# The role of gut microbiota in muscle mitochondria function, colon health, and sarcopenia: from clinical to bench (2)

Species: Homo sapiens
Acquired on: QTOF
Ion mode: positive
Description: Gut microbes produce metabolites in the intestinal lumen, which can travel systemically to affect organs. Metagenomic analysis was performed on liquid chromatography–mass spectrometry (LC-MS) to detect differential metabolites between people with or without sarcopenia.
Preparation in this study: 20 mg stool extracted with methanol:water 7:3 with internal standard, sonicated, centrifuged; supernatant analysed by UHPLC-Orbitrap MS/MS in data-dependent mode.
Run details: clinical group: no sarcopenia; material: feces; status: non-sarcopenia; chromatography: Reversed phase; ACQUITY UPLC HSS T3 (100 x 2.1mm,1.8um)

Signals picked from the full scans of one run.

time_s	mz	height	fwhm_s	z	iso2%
555	355.177	4.7e2	2	-	-
555	641.468	4.6e2	2	-	-
555	426.349	4.2e2	4	-	-
555	389.266	3.6e2	2	-	-
555	326.378	3.3e2	3	-	-
555	295.227	1.2e3	5	-	-
555	317.209	7.5e2	4	-	-
555	635.455	6.9e2	2	-	-
555	461.362	4.6e2	3	-	-
555	312.252	4.0e2	2	-	-
555	351.214	3.3e2	14	-	-
555	657.436	3.0e2	2	-	-
556	443.351	1.3e3	4	1	-
556	263.237	3.5e2	2	-	-
556	425.341	8.9e2	7	-	-
556	499.375	2.8e2	4	-	-
557	452.370	3.7e2	3	-	-
558	298.274	5.4e2	2	-	-
558	320.256	4.8e2	3	-	-
558	293.210	3.8e2	10	-	-
558	320.228	3.1e2	3	-	-
559	80.948	5.3e2	25	-	-
559	89.060	3.0e2	21	-	-
560	262.981	2.8e2	10	-	-
560	277.216	4.3e2	2	-	-
561	281.172	3.7e2	3	-	-
561	453.318	9.0e2	3	-	-
561	581.274	8.2e2	4	-	-
561	207.159	3.9e2	9	-	-
562	532.337	8.1e2	5	-	-
563	395.276	4.1e2	3	-	-
563	529.889	6.0e2	83	-	-
563	186.119	3.0e2	8	-	-
564	618.427	1.2e3	3	1	-
564	497.324	4.6e2	4	-	-
565	526.431	3.4e2	8	-	-
567	391.224	5.2e2	2	-	-
567	317.248	4.9e2	3	-	-
568	223.169	9.0e2	5	-	-
568	229.141	3.7e2	31	-	-
